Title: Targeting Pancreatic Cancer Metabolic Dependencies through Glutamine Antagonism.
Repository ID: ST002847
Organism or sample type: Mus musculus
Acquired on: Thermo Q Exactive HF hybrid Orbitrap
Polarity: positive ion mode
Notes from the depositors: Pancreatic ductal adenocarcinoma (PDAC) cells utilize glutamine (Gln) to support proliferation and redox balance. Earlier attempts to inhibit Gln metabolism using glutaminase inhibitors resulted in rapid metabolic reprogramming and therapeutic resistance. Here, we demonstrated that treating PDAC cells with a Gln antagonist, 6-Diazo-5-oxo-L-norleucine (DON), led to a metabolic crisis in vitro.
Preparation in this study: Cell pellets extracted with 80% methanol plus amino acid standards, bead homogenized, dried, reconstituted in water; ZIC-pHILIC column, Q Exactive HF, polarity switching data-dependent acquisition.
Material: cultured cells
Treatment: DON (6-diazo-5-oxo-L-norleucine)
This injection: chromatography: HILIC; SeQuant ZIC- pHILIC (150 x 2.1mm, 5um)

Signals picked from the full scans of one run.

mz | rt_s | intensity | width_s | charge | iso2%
232.0402 | 1561 | 9.9e4 | 33 | - | -
354.7788 | 1561 | 9.8e4 | 31 | - | -
370.7529 | 1561 | 6.4e4 | 19 | - | -
316.7848 | 1561 | 5.2e4 | 23 | - | -
436.7240 | 1561 | 4.7e4 | 29 | - | -
288.0060 | 1561 | 3.7e4 | 29 | - | -
103.9558 | 1565 | 9.8e4 | 15 | - | -
212.0385 | 1569 | 5.0e4 | 7 | - | -
138.9194 | 1575 | 7.4e4 | 41 | - | -
122.0015 | 1575 | 3.4e4 | 16 | - | -
420.7502 | 1576 | 4.2e4 | 39 | - | -
212.0403 | 1579 | 5.0e4 | 31 | - | -
103.9558 | 1580 | 8.8e4 | 35 | - | -
404.7766 | 1581 | 4.0e4 | 18 | - | -
322.8313 | 1583 | 7.8e4 | 16 | - | -
212.1508 | 1583 | 5.9e4 | 22 | - | -
388.8026 | 1583 | 3.6e4 | 17 | - | -
266.8652 | 1584 | 1.3e5 | 18 | - | -
200.8939 | 1584 | 8.3e4 | 21 | - | -
306.8574 | 1584 | 6.6e4 | 17 | - | -
228.0063 | 1584 | 3.9e4 | 50 | - | -
146.9256 | 1588 | 7.0e4 | 22 | - | -
250.8912 | 1591 | 1.3e5 | 31 | - | -
372.8287 | 1591 | 3.7e4 | 20 | - | -
184.9200 | 1593 | 6.6e4 | 24 | - | -
290.8834 | 1596 | 8.1e4 | 29 | - | -
180.9039 | 1598 | 4.4e4 | 34 | - | -
122.0022 | 1598 | 3.8e4 | 28 | - | -
122.0007 | 1602 | 3.4e4 | 11 | - | -
212.0389 | 1605 | 5.8e4 | 27 | - | -
212.0343 | 1608 | 5.5e4 | 15 | - | -
103.9558 | 1612 | 9.8e4 | 11 | - | -
212.1500 | 1614 | 6.4e4 | 11 | 1 | -
709.7916 | 1616 | 4.6e4 | 17 | - | -
340.8813 | 1618 | 4.1e4 | 95 | - | -
122.0023 | 1622 | 3.6e4 | 8 | - | -
212.1503 | 1629 | 7.5e4 | 21 | - | -
122.0009 | 1629 | 3.4e4 | 16 | - | -
164.9300 | 1633 | 1.6e5 | 102 | - | -
122.0034 | 1641 | 3.4e4 | 16 | - | -
103.9557 | 1648 | 9.7e4 | 10 | - | -
103.9558 | 1653 | 8.6e4 | 8 | - | -
122.0031 | 1663 | 3.7e4 | 8 | - | -
212.1493 | 1664 | 4.5e4 | 13 | - | -
710.0757 | 1664 | 4.4e4 | 37 | - | -
212.0407 | 1667 | 4.8e4 | 12 | - | -
103.9557 | 1671 | 9.0e4 | 11 | - | -
212.1497 | 1676 | 6.7e4 | 18 | - | -
103.9558 | 1681 | 8.4e4 | 11 | - | -
212.0344 | 1683 | 7.3e4 | 178 | - | -
122.0021 | 1684 | 3.5e4 | 41 | - | -
103.9557 | 1691 | 8.3e4 | 11 | - | -
122.0017 | 1703 | 3.6e4 | 18 | - | -
212.1506 | 1706 | 7.3e4 | 52 | - | -
122.0021 | 1709 | 3.9e4 | 8 | - | -
212.0385 | 1710 | 7.5e4 | 34 | - | -
252.0488 | 1713 | 4.2e4 | 11 | - | -
121.9999 | 1721 | 3.7e4 | 10 | - | -
103.9558 | 1724 | 7.9e4 | 45 | - | -
122.0018 | 1728 | 3.9e4 | 22 | - | -
212.0406 | 1729 | 4.8e4 | 7 | - | -
122.0026 | 1741 | 3.5e4 | 18 | - | -
252.0482 | 1746 | 4.3e4 | 34 | - | -
103.9558 | 1747 | 6.8e4 | 6 | - | -
212.1509 | 1753 | 7.1e4 | 15 | - | -
122.0009 | 1753 | 4.0e4 | 11 | - | -
212.0404 | 1757 | 7.1e4 | 25 | - | -
103.9558 | 1765 | 7.9e4 | 24 | - | -
212.1517 | 1765 | 7.6e4 | 14 | - | -
212.0383 | 1769 | 7.6e4 | 12 | - | -
122.0022 | 1776 | 4.1e4 | 14 | - | -
122.0014 | 1777 | 4.2e4 | 25 | - | -
212.1517 | 1779 | 7.6e4 | 11 | - | -
212.0394 | 1780 | 8.2e4 | 14 | - | -
122.0020 | 1791 | 3.8e4 | 15 | - | -
